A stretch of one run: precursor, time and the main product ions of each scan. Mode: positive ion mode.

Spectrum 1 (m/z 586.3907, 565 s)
++++ (> 60 %): 235.1180
++ (5–25 %): 95.0853 / 107.0493 / 110.0712 / 181.0215 / 184.1168 / 209.1389 / 212.1952 / 237.1232 / 238.1268 / 238.9712 / 248.1099 / 250.9168 / 256.0863 / 257.9148 / 289.0319 / 307.3004 / 307.8860 / 347.1614 / 349.8531 / 368.9464 / 369.9267 / 382.9930 / 393.3028 / 396.0705 / 424.3363 / 427.9730 / 461.2687 / 465.9305 / 474.2329 / 493.9848 / 495.9961 / 559.0266 / 569.4108 / 571.4127 / 584.4046

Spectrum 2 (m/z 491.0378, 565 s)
++++ (> 60 %): 444.3505
+++ (25–60 %): 445.3541 / 489.4068
++ (5–25 %): 127.9750 / 142.1185 / 149.0631 / 169.0135 / 188.0203 / 191.0996 / 229.0381 / 230.9926 / 242.0240 / 249.0128 / 261.2072 / 262.8933 / 265.1274 / 281.8633 / 299.1660 / 309.1596 / 321.1334 / 332.1874 / 342.2451 / 345.0502 / 354.9860 / 362.0072 / 365.1291 / 369.2925 / 372.7835 / 426.3383 / 446.3499 / 489.2352 / 489.3224
+ (≤ 5 %): 136.9907 / 342.1328 / 356.9043

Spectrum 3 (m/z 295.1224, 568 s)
++++ (> 60 %): 120.0802
++ (5–25 %): 103.0525 / 110.0709 / 113.0367 / 114.0343 / 121.0842 / 130.0648 / 131.0731 / 158.0559 / 217.9952 / 222.1290 / 267.1538
+ (≤ 5 %): 115.0120 / 118.0879 / 148.0164 / 152.9418 / 158.1105 / 170.1233 / 175.0874 / 176.9305 / 184.9610 / 191.1039 / 201.0080 / 202.9304 / 204.0832 / 204.1053 / 205.0994 / 222.1025 / 237.1210 / 238.8976 / 242.8783 / 269.0540

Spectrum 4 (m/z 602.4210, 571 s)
++++ (> 60 %): 251.1497
++ (5–25 %): 97.1015 / 109.0998 / 132.0843 / 139.0870 / 161.1352 / 163.1453 / 166.0608 / 167.0601 / 170.1080 / 204.0259 / 209.1324 / 212.0975 / 237.1066 / 247.1543 / 252.1471 / 259.0805 / 279.1721 / 291.9963 / 335.2869 / 355.0222 / 364.8586 / 461.3808 / 462.3470 / 463.3884 / 473.3762 / 485.0588 / 489.4095 / 495.7842 / 529.4543 / 575.4783 / 584.4272 / 585.4290 / 585.4775 / 586.4452 / 587.2198

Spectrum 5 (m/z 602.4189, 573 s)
++++ (> 60 %): 251.1488
++ (5–25 %): 110.0719 / 141.1275 / 143.9989 / 148.0618 / 149.1325 / 157.0607 / 166.0576 / 174.1339 / 182.9400 / 187.1450 / 190.1511 / 211.0929 / 215.1333 / 223.1556 / 226.0127 / 234.1295 / 234.2198 / 250.1160 / 252.1559 / 253.0780 / 270.1351 / 307.1540 / 310.0594 / 314.8413 / 325.0868 / 354.9846 / 381.2123 / 395.7144 / 411.9485 / 461.3827 / 504.7439 / 584.4379 / 585.4372 / 586.4380 / 587.4498

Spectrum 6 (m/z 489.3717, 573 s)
++++ (> 60 %): 444.3519 / 445.3529
++ (5–25 %): 128.0605 / 144.0782 / 149.0978 / 179.0268 / 207.0406 / 213.0496 / 219.0464 / 242.1839 / 257.0096 / 258.9725 / 263.1165 / 265.0518 / 276.9847 / 289.9461 / 294.1240 / 299.0648 / 300.9239 / 309.9283 / 316.0782 / 321.3453 / 322.3055 / 352.1656 / 352.9883 / 356.0897 / 362.0515 / 365.8872 / 392.2272 / 426.3469 / 446.2097 / 446.3472 / 453.1678 / 454.1672
+ (≤ 5 %): 234.0484 / 238.1705

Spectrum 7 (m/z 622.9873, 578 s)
++++ (> 60 %): 540.0063
+++ (25–60 %): 477.9894 / 558.0169
++ (5–25 %): 269.9369 / 289.9443 / 331.9530 / 351.9589 / 393.9713 / 413.9765 / 415.9729 / 455.9894 / 457.9843 / 475.9925 / 541.0105
+ (≤ 5 %): 245.9368 / 290.9268 / 311.9470 / 353.9562 / 373.9657 / 395.9670 / 478.9841

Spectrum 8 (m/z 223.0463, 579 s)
++++ (> 60 %): 207.0306
+++ (25–60 %): 133.0630 / 135.0438 / 137.0603 / 137.0975 / 149.0041 / 149.0297 / 156.0913 / 160.1345 / 164.9818 / 174.0416 / 176.1044 / 180.1201 / 189.0180 / 190.9912 / 195.0293 / 208.0297 / 209.0120
++ (5–25 %): 119.0126

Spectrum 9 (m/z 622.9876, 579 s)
++++ (> 60 %): 540.0064
+++ (25–60 %): 393.9706 / 477.9901 / 558.0140
++ (5–25 %): 269.9370 / 274.9293 / 287.9451 / 290.9289 / 331.9533 / 351.9567 / 353.9585 / 373.9618 / 413.9735 / 415.9739 / 455.9875 / 457.9816 / 475.9937 / 541.0101
+ (≤ 5 %): 291.9384 / 311.9433 / 329.9582 / 333.9482 / 559.0173

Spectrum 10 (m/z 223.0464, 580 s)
++++ (> 60 %): 169.0314 / 191.0024 / 209.0049
+++ (25–60 %): 133.1138 / 135.1176 / 137.0999 / 138.9922 / 152.0305 / 156.0809 / 176.1063 / 207.0294 / 207.0562 / 208.0839

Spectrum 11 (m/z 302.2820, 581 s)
++++ (> 60 %): 284.2917
+++ (25–60 %): 174.0622 / 291.1558
++ (5–25 %): 102.0905 / 114.0662 / 168.8721 / 177.1262 / 215.0800 / 245.0975 / 247.1344 / 249.1844 / 261.1049 / 277.0397 / 285.2898

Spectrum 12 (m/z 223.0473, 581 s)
++++ (> 60 %): 181.0754 / 191.0038 / 209.0153
+++ (25–60 %): 135.1148 / 143.0631 / 162.1050 / 165.0216 / 172.9868 / 190.9577 / 198.1011 / 207.0307 / 208.0941
++ (5–25 %): 96.9392 / 121.0999 / 128.0634 / 152.0240 / 154.0604 / 156.0679 / 159.1163 / 172.0099 / 175.0089 / 180.9783 / 198.9863 / 208.0330

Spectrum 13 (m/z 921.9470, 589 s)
++++ (> 60 %): 325.1714 / 615.0427
+++ (25–60 %): 181.0457 / 225.0157 / 228.1297 / 255.0398 / 263.8275 / 285.1568 / 296.1324 / 321.0421 / 325.3600 / 335.2501 / 369.0285 / 372.7679 / 382.2430 / 400.9427 / 454.0857 / 481.0349 / 481.9120 / 489.1438 / 504.0225 / 516.9954 / 540.1544 / 591.0165 / 601.8074 / 611.2115 / 615.5757 / 662.0580 / 668.8363 / 697.0270 / 717.8619 / 721.8636 / 786.7256 / 861.0876 / 885.2319 / 900.4166

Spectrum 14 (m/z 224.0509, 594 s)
++++ (> 60 %): 207.0316 / 209.0100
+++ (25–60 %): 109.1096 / 116.9708 / 118.9478 / 190.9989 / 191.9982 / 207.0869 / 208.0282 / 210.0183 / 221.0904
++ (5–25 %): 132.0914 / 155.0335 / 165.0204 / 181.1028 / 195.0494 / 204.9648 / 212.0000 / 217.0052 / 222.1050

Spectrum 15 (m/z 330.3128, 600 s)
++++ (> 60 %): 312.3282
+++ (25–60 %): 101.0414 / 120.0474 / 158.8288 / 178.0353 / 184.1032 / 206.0569 / 215.0179 / 225.0501 / 268.9133 / 293.2176 / 295.2263 / 299.0550 / 313.3286
++ (5–25 %): 135.1145 / 139.1167 / 151.0834 / 155.0720 / 194.1087 / 199.9562 / 201.1627 / 202.0460 / 205.0671 / 265.0495 / 270.8665 / 271.1217 / 283.0564 / 284.9999 / 305.1715 / 316.8683

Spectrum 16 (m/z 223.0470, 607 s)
++++ (> 60 %): 209.0094
+++ (25–60 %): 169.0343 / 191.0034 / 207.0312 / 210.0126
++ (5–25 %): 103.0544 / 105.0737 / 110.0601 / 118.9986 / 147.1825 / 157.0088 / 165.0204 / 166.9630 / 167.7953 / 168.9726 / 171.0120 / 189.2288 / 191.9995 / 193.0869 / 196.9733 / 208.0330 / 211.0109 / 216.9987
+ (≤ 5 %): 205.1956 / 207.0804

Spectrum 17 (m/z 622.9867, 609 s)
++++ (> 60 %): 540.0057
+++ (25–60 %): 477.9908 / 558.0170
++ (5–25 %): 289.9399 / 331.9527 / 351.9591 / 393.9705 / 395.9657 / 413.9771 / 415.9708 / 455.9877 / 457.9868 / 475.9920 / 478.9851 / 541.0065
+ (≤ 5 %): 245.9336 / 287.9490 / 291.9390 / 311.9466 / 329.9588 / 333.9542 / 349.9667 / 352.9428 / 353.9572 / 373.9669 / 559.0214

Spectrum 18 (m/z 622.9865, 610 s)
++++ (> 60 %): 540.0056
+++ (25–60 %): 475.9912 / 477.9867 / 558.0162
++ (5–25 %): 287.9450 / 289.9421 / 331.9503 / 333.9512 / 349.9641 / 351.9581 / 353.9566 / 373.9664 / 393.9692 / 395.9643 / 413.9762 / 415.9731 / 455.9852 / 457.9801 / 478.9900 / 541.0080
+ (≤ 5 %): 248.9810 / 290.9279 / 311.9475 / 329.9593 / 371.9625 / 559.0228

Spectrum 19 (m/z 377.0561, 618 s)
++++ (> 60 %): 302.0931 / 362.0594
+++ (25–60 %): 245.0922 / 273.0899 / 286.0986 / 303.0893 / 321.0936 / 363.0608
++ (5–25 %): 107.0848 / 171.0282 / 183.0109 / 192.9833 / 213.0141 / 217.0749 / 218.1131 / 246.1633 / 250.1868 / 252.9849 / 257.0965 / 269.0996 / 273.0533 / 274.0874 / 289.1240 / 302.9757 / 306.0606 / 313.0708 / 322.0981 / 329.0800 / 330.0893 / 330.1415 / 331.0305 / 334.0683 / 346.0587 / 351.2253 / 356.2590 / 361.0439

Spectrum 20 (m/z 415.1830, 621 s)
++++ (> 60 %): 119.0852
++ (5–25 %): 107.0867 / 120.0896 / 135.0818 / 366.3368
+ (≤ 5 %): 97.0306 / 103.0528 / 111.0094 / 117.0665 / 121.0214 / 133.0635 / 136.0824 / 144.0446 / 160.9714 / 256.1282 / 257.1109 / 268.1284 / 283.0657 / 324.3332 / 369.1625 / 370.0524 / 381.2838

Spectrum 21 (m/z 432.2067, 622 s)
++++ (> 60 %): 119.0858
+++ (25–60 %): 107.0856 / 135.0817
++ (5–25 %): 117.0718 / 133.0644 / 136.0841 / 389.1957
+ (≤ 5 %): 101.0253 / 105.0688 / 111.0427 / 120.0895 / 129.0569 / 147.0677 / 151.0714 / 171.1181 / 181.1001 / 184.0917 / 222.1554 / 297.2673 / 387.1822 / 415.2132

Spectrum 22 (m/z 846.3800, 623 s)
++++ (> 60 %): 119.0847 / 437.1921
+++ (25–60 %): 135.0810 / 415.2082
++ (5–25 %): 136.0865 / 147.0661 / 174.9924 / 281.1370 / 282.1492 / 416.2200 / 438.1974
+ (≤ 5 %): 99.0450 / 132.9650 / 134.8470 / 172.0280 / 175.0330 / 198.0147 / 203.1115 / 208.1108 / 251.1370 / 271.1046 / 279.1526 / 347.1046 / 379.0856 / 384.0070 / 417.2233 / 428.2174 / 431.2213 / 456.2329 / 581.2676 / 587.5297 / 639.2067 / 645.0035 / 683.3160 / 732.8629 / 740.0389

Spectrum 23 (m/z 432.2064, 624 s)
++++ (> 60 %): 119.0854 / 135.0806
+++ (25–60 %): 107.0858
++ (5–25 %): 116.8936 / 125.0704 / 129.0554 / 130.0612 / 133.0616 / 135.1173 / 136.0815 / 137.0690 / 138.0672 / 152.1080 / 159.1150 / 164.1032 / 170.8899 / 173.0089 / 175.0433 / 177.0661 / 182.1343 / 192.9847 / 207.9869 / 223.0755 / 223.1493 / 247.8809 / 269.0753 / 303.1946 / 319.1654 / 326.9638 / 336.3253 / 351.0276 / 373.1864 / 387.1924 / 388.1773 / 388.2122 / 390.1750

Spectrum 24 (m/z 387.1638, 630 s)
++++ (> 60 %): 175.0157
++ (5–25 %): 95.0884 / 106.0734 / 121.0996 / 129.0662 / 147.1219 / 154.0938 / 176.0109 / 181.0225 / 213.1302 / 225.0461 / 227.0421 / 231.0781 / 275.0739 / 331.1303 / 369.2183 / 370.0952 / 385.2102
+ (≤ 5 %): 174.0003 / 184.0742 / 193.0349 / 242.1823 / 253.1761 / 263.1583 / 266.1729 / 305.0889

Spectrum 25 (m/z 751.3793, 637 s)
++++ (> 60 %): 437.1934
++ (5–25 %): 438.1980 / 749.2668
+ (≤ 5 %): 166.0857 / 211.1338 / 259.1269 / 275.1583 / 337.2320 / 338.2637 / 439.1984 / 659.2670

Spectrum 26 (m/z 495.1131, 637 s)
++++ (> 60 %): 437.1919
+++ (25–60 %): 259.1279
++ (5–25 %): 100.1105 / 123.0443 / 137.0583 / 139.0520 / 157.0994 / 180.1385 / 193.0820 / 207.1145 / 214.9263 / 225.1075 / 253.1338 / 260.1314 / 266.0566 / 267.0721 / 267.1325 / 286.8774 / 288.9911 / 289.1408 / 298.0961 / 303.1142 / 307.0373 / 312.1005 / 333.1598 / 370.1971 / 391.1713 / 398.0396 / 434.1995 / 437.3595 / 438.2028 / 450.2867

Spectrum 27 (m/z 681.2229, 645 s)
++++ (> 60 %): 437.1874 / 591.2811 / 635.2715
+++ (25–60 %): 234.9926 / 422.1992 / 438.1910 / 493.2712 / 592.2776 / 622.0359 / 638.2746 / 677.4570 / 679.4774
++ (5–25 %): 117.9623 / 123.0825 / 146.1043 / 148.0016 / 152.1406 / 161.0145 / 175.0360 / 210.1253 / 221.1506 / 227.1343 / 228.9159 / 251.0286 / 255.1339 / 285.1469 / 287.1244 / 293.1367 / 355.1273 / 359.2170 / 365.1895 / 480.1734 / 486.3649 / 548.8531 / 590.2838 / 636.3669

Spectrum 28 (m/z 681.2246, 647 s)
++++ (> 60 %): 591.2842
+++ (25–60 %): 191.1852 / 337.2405 / 396.1039 / 437.1948 / 635.2659
++ (5–25 %): 120.0804 / 172.1245 / 195.0758 / 207.0991 / 224.8756 / 265.0419 / 265.1831 / 277.1777 / 280.9431 / 289.1801 / 293.2459 / 297.1650 / 299.1469 / 305.2108 / 307.0572 / 322.2255 / 331.1854 / 333.2078 / 336.0237 / 356.1318 / 357.2464 / 363.0327 / 363.1531 / 387.1950 / 401.2259 / 421.3174 / 502.0823 / 666.6874 / 677.2860 / 679.4734

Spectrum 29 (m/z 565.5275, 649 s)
++++ (> 60 %): 282.2780 / 310.3102
+++ (25–60 %): 281.2964 / 309.3299
++ (5–25 %): 110.1020 / 125.0558 / 137.0618 / 150.1078 / 161.0959 / 176.0690 / 177.0856 / 191.9664 / 192.9807 / 227.0205 / 253.1372 / 259.1012 / 279.1963 / 283.2862 / 284.2781 / 286.0506 / 299.3094 / 309.1071 / 311.0156 / 311.3171 / 327.3319 / 332.8943 / 337.1003 / 346.0909 / 353.1916 / 357.1987 / 376.9159 / 435.2684 / 436.2256 / 519.2352 / 563.1255 / 563.2129

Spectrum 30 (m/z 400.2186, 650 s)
++++ (> 60 %): 150.0537
++ (5–25 %): 107.0903 / 123.0778 / 123.9482 / 128.0636 / 131.0837 / 133.0271 / 134.0623 / 147.0810 / 151.0415 / 151.0760 / 159.0446 / 160.0848 / 177.0589 / 190.0862 / 201.1600 / 202.1635 / 216.0114 / 219.1597 / 227.1942 / 239.0889 / 259.1575 / 304.9170 / 305.7466 / 310.2556 / 315.2079 / 318.2190 / 334.2827 / 347.1950 / 353.1946 / 364.2278 / 365.2184 / 379.2822 / 382.2346 / 383.2257 / 384.2159

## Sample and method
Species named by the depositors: Colostethus panamansis
Mass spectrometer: maXis
Run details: medium: R2A broth; setting: dorsal skin; extract: ethyl acetate
Dataset: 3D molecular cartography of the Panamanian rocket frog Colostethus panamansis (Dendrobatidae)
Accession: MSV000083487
